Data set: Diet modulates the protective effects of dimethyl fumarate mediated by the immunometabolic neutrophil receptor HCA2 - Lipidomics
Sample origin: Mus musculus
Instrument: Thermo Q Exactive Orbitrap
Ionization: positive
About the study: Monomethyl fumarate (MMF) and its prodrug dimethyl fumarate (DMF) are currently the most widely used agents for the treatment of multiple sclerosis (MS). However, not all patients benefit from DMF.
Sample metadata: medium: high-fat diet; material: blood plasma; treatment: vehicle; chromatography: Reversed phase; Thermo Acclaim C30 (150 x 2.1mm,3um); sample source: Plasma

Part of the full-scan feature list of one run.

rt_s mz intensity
595 886.554 4.0e6
595 885.546 2.7e6
595 863.562 2.5e6
595 716.558 1.9e6
595 874.556 1.8e6
595 814.571 1.7e6
595 897.605 1.4e6
595 848.539 9.2e5
598 780.552 7.3e6
598 844.621 4.1e6
598 804.553 3.2e6
598 1447.029 2.5e6
601 625.519 9.0e6
601 570.547 7.9e6
601 722.503 5.9e6
601 439.203 3.8e6
601 1495.022 2.8e6
601 702.413 2.2e6
601 1473.040 2.0e6
601 740.557 1.7e6
601 842.602 1.6e6
601 733.552 1.5e6
601 828.549 9.0e5
605 886.631 7.7e6
605 764.557 6.2e6
605 682.539 3.5e6
605 651.535 2.6e6
605 609.524 2.0e6
605 665.514 1.5e6
609 1536.177 9.7e6
609 1540.172 8.5e6
609 792.553 5.4e6
609 1575.152 2.5e6
609 1511.162 2.2e6
609 862.556 2.1e6
609 1526.150 1.8e6
612 1566.187 8.8e6
612 1588.207 6.5e6
612 1552.169 5.3e6
612 1534.122 4.0e6
612 900.569 4.0e6
612 1626.179 3.7e6
612 1518.128 3.2e6
612 1557.177 2.2e6
612 1492.112 2.2e6
612 1221.883 1.0e6
612 1216.371 9.9e5
612 1203.865 9.3e5
615 1560.126 2.9e6
615 1614.169 2.1e6
615 772.527 1.6e6
615 1635.673 1.3e6
619 1666.172 7.2e6
619 1650.177 3.4e6
619 1633.193 2.5e6
619 1242.378 1.9e6
619 1229.381 1.3e6
619 1637.154 1.3e6
623 1693.184 8.0e6
623 924.570 7.1e6
623 835.686 6.0e6
623 1640.163 4.5e6
623 1641.665 2.7e6
623 1653.171 2.3e6
623 1624.160 2.2e6
623 1222.877 1.0e6
627 833.653 9.4e6
627 1469.133 8.3e6
627 1565.201 5.4e6
627 1223.865 5.0e6
627 2007.945 2.2e6
627 1662.152 1.8e6
627 1630.671 1.7e6
627 2009.446 1.2e6
631 843.583 7.5e6
631 1554.180 4.2e6
631 1527.153 2.6e6
631 1561.129 2.2e6
634 1516.127 9.0e6
634 1586.134 7.1e6
634 1530.174 6.2e6
634 1504.167 5.7e6
634 700.526 4.2e6
634 1579.652 3.4e6
634 1946.937 2.8e6
634 2376.737 1.8e6
638 641.514 8.2e6
638 850.552 5.8e6
638 1582.180 5.4e6
638 1959.941 4.8e6
638 1533.163 4.7e6
638 798.543 3.4e6
638 1610.127 3.0e6
638 1429.861 2.2e6
638 2370.717 2.1e6
641 1935.942 4.7e6
641 760.473 4.4e6
641 1957.429 3.8e6
641 1555.654 3.8e6
641 760.718 2.7e6
